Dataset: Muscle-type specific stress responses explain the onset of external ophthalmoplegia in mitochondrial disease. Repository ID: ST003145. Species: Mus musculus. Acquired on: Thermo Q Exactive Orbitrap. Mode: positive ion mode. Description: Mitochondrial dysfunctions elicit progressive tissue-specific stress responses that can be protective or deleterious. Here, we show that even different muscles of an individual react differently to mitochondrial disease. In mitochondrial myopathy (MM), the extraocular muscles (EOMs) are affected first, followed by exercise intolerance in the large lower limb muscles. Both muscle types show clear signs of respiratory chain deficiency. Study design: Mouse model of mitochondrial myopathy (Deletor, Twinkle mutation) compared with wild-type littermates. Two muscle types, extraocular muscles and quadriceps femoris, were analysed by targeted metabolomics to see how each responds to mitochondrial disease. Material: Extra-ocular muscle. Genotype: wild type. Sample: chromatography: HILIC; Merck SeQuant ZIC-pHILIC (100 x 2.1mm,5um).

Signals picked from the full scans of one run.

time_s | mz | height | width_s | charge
691 | 184.082 | 2.7e5 | 12 | -
691 | 313.123 | 2.7e5 | 6 | -
691 | 63.063 | 2.7e5 | 12 | -
691 | 124.087 | 2.6e5 | 24 | -
691 | 146.980 | 1.8e5 | 20 | -
693 | 109.069 | 2.1e6 | 13 | -
693 | 104.074 | 7.5e5 | 10 | -
693 | 234.097 | 6.6e5 | 19 | -
693 | 306.058 | 6.2e5 | 12 | -
693 | 476.161 | 4.4e5 | 22 | -
693 | 378.071 | 4.1e5 | 10 | -
693 | 166.086 | 3.1e5 | 80 | -
693 | 112.050 | 2.9e5 | 12 | -
693 | 80.049 | 2.6e5 | 10 | -
693 | 250.092 | 2.3e5 | 16 | -
693 | 73.065 | 1.2e5 | 28 | -
694 | 60.045 | 1.3e6 | 9 | -
694 | 364.063 | 7.9e5 | 8 | -
694 | 184.068 | 6.4e5 | 8 | -
694 | 220.082 | 6.4e5 | 34 | -
694 | 336.069 | 5.5e5 | 7 | -
694 | 335.063 | 3.3e5 | 15 | -
694 | 140.011 | 3.2e5 | 20 | -
694 | 246.097 | 2.9e5 | 8 | -
694 | 202.989 | 2.7e5 | 12 | -
694 | 431.997 | 2.7e5 | 9 | -
694 | 278.064 | 2.2e5 | 8 | -
694 | 187.012 | 2.2e5 | 8 | -
694 | 457.168 | 2.0e5 | 10 | -
694 | 336.140 | 2.0e5 | 7 | -
694 | 446.186 | 2.0e5 | 22 | -
694 | 190.047 | 1.9e5 | 10 | -
694 | 276.166 | 1.2e5 | 10 | -
694 | 143.154 | 1.2e5 | 21 | -
694 | 315.080 | 1.2e5 | 8 | -
695 | 123.055 | 9.7e5 | 97 | -
695 | 108.062 | 2.2e5 | 12 | -
695 | 140.143 | 2.1e5 | 19 | -
695 | 178.071 | 1.8e5 | 8 | -
695 | 106.090 | 1.7e5 | 7 | -
